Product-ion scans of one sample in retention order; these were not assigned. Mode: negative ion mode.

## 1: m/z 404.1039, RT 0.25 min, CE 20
(283.0241 : 100)
(334.0491 : 47)

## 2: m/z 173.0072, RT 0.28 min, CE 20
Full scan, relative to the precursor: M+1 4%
(161.0271 : 100)

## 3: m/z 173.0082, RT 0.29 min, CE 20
(135.0669 : 100)

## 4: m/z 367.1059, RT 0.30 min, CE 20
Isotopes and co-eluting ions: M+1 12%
(115.0193 : 100)
(113.0238 : 60)
(127.0221 : 43)
(205.0583 : 30)
(186.0565 : 27)
(278.0729 : 23)
(169.0326 : 22)
(157.0352 : 16)
(277.0770 : 16)

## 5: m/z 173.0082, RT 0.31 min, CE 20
(134.0418 : 100)

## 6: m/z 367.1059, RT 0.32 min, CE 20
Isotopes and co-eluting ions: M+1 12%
(100.9369 : 100)

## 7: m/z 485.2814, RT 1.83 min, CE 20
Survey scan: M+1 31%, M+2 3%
(485.2863 : 100)
(470.2379 : 25)
(469.2533 : 11)
(470.2769 : 7)
(421.3095 : 5)
(455.2328 : 5)
(421.3649 : 2)
(280.1297 : 2)
(420.2162 : 2)
(405.2830 : 2)

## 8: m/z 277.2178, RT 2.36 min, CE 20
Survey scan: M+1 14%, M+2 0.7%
(125.7730 : 100)
(178.9008 : 100)
(100.9315 : 50)
(275.6335 : 50)

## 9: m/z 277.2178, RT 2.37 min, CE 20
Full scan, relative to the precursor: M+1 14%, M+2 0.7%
(277.2142 : 100)
(243.8505 : 57)
(233.2392 : 31)
(198.9134 : 26)

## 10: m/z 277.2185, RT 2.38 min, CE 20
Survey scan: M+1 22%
(277.2180 : 100)

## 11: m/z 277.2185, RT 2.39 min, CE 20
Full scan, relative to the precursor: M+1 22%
(208.8627 : 100)
(144.9043 : 41)

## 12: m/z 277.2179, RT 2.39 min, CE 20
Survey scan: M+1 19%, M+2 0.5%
(222.2074 : 100)
(216.8582 : 97)
(123.0819 : 53)
(180.1965 : 34)
(244.8310 : 28)
(119.9393 : 27)
(226.8321 : 27)
(261.8412 : 26)

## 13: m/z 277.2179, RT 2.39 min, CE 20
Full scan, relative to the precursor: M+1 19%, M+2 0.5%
(198.8873 : 100)

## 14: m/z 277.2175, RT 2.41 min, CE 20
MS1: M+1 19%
(124.9354 : 100)
(134.8669 : 96)
(277.2139 : 76)

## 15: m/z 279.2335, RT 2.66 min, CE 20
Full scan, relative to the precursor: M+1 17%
(249.2236 : 100)

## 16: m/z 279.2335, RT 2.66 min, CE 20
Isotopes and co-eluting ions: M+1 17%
(228.8363 : 100)
(147.8961 : 64)

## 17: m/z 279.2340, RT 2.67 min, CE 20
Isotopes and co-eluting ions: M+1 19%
(279.2364 : 100)
(110.1808 : 10)

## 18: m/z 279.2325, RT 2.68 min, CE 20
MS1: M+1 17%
(279.2365 : 100)
(261.2277 : 26)
(243.8402 : 20)
(102.0075 : 17)
(195.8057 : 17)
(125.9474 : 13)

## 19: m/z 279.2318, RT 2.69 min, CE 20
(279.2290 : 100)
(157.9162 : 31)
(228.8626 : 30)
(159.8956 : 17)

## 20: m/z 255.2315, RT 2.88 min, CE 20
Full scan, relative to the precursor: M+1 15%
(178.0183 : 100)
(201.8415 : 57)
(201.8248 : 49)

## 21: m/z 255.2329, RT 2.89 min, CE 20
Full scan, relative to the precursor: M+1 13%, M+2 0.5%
(255.2367 : 100)
(201.8351 : 77)
(237.2266 : 25)
(204.8294 : 22)
(207.1875 : 17)

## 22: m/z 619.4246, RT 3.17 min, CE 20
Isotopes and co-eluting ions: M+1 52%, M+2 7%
(176.8387 : 100)

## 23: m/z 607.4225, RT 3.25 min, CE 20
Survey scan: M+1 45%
(374.9793 : 100)
(106.1716 : 31)

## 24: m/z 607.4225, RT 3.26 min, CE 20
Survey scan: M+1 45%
(118.8325 : 100)
(332.9527 : 97)

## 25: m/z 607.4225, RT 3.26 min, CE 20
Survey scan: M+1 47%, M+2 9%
(154.8966 : 100)
(470.6845 : 93)
(336.2249 : 91)
(350.7155 : 84)
(101.0236 : 81)

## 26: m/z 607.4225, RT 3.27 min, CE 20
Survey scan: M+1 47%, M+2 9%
(176.8454 : 100)
(113.8472 : 68)

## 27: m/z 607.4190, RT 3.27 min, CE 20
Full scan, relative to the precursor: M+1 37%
(197.8069 : 100)
(214.1290 : 80)

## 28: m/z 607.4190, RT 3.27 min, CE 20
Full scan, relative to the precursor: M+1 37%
(153.2440 : 100)

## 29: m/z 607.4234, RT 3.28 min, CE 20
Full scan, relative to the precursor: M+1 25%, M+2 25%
(154.9865 : 100)
(445.6413 : 39)
(101.2744 : 33)
(318.7144 : 33)

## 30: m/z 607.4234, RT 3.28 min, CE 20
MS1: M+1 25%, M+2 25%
(196.0400 : 100)

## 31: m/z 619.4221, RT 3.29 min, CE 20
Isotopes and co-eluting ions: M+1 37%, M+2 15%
(412.1206 : 100)

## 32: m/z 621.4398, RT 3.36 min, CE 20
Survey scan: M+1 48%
(143.3886 : 100)

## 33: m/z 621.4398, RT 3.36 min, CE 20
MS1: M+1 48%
(211.0385 : 100)

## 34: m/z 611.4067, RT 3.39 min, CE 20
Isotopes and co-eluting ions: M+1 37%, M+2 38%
(172.9546 : 100)
(316.0323 : 49)
(276.6131 : 45)
(287.4158 : 43)
(172.8611 : 37)

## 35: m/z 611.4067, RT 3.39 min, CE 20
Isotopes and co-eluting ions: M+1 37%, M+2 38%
(591.9191 : 100)
(158.9935 : 60)
(404.1272 : 53)

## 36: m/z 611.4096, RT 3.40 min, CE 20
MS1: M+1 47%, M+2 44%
(178.8403 : 100)

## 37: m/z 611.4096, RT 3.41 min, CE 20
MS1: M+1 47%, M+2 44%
(153.9988 : 100)
(178.8330 : 49)

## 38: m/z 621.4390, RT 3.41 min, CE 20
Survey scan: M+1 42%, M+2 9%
(621.4427 : 100)
(391.1389 : 66)
(130.7256 : 39)
(101.5937 : 30)
(171.7137 : 30)

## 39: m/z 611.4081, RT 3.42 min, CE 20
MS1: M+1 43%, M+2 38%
(356.9875 : 100)
(167.3015 : 87)
(137.7314 : 78)

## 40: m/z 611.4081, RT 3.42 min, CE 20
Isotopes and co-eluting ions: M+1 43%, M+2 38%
(100.9322 : 100)
(100.9831 : 4)
(100.9585 : 4)
(176.8482 : 4)

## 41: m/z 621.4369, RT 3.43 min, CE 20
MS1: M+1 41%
(611.5728 : 100)
(463.2543 : 83)

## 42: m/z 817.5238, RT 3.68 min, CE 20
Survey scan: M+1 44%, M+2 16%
(817.5170 : 100)
(225.0067 : 10)
(374.9526 : 4)
(561.2722 : 4)
(563.2648 : 2)
(537.2747 : 1)
(162.8409 : 1)
(562.2674 : 1)
(561.3113 : 1)
(137.0187 : 1)

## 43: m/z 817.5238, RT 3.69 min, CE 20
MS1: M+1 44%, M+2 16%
(817.5124 : 100)
(225.0067 : 8)
(561.2649 : 3)
(207.0036 : 3)
(562.3047 : 1)
(167.0004 : 1)
(226.0101 : 1)
(293.2112 : 1)
(148.9926 : 1)
(662.9839 : 1)

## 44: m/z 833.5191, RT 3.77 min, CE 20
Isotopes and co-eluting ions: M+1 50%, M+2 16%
(833.5281 : 100)
(279.2306 : 19)
(241.0073 : 15)
(255.2441 : 13)
(255.2267 : 12)
(553.2825 : 6)
(223.0038 : 6)
(152.9979 : 5)
(572.3087 : 4)
(571.2869 : 3)

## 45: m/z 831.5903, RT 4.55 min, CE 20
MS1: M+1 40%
(770.5404 : 100)
(281.2563 : 72)
(282.2604 : 45)
(771.5576 : 36)
(279.2290 : 21)
(771.6074 : 19)
(285.2798 : 16)
(291.6821 : 15)
(742.5301 : 15)
(655.4244 : 13)

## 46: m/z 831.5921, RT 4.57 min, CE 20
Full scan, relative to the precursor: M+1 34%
(281.2567 : 100)
(770.5589 : 72)
(771.5410 : 26)
(771.5877 : 22)
(282.2430 : 14)
(279.2374 : 11)
(772.5706 : 10)
(143.0764 : 9)
(769.5772 : 7)
(417.2385 : 7)

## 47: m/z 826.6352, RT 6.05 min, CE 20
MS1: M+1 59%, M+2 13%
(279.2367 : 100)
(367.3630 : 32)
(368.3609 : 17)
(280.2397 : 14)
(564.5197 : 10)
(564.3929 : 4)
(196.0433 : 4)

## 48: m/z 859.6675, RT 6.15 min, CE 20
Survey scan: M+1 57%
(859.6576 : 100)
(255.1949 : 39)
(255.2304 : 27)
(114.3630 : 22)

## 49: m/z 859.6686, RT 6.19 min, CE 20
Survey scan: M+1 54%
(178.8461 : 100)

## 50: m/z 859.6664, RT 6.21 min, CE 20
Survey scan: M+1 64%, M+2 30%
(859.6736 : 100)
(105.0187 : 90)
(772.5626 : 77)
(497.1908 : 74)
(255.2211 : 62)

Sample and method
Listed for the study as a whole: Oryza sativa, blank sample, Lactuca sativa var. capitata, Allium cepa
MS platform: Waters Xevo G2 Q-Tof
Sample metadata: tissue: fruit storage parenchyma(fruit flesh); organism: Musa x paradisiaca
Title: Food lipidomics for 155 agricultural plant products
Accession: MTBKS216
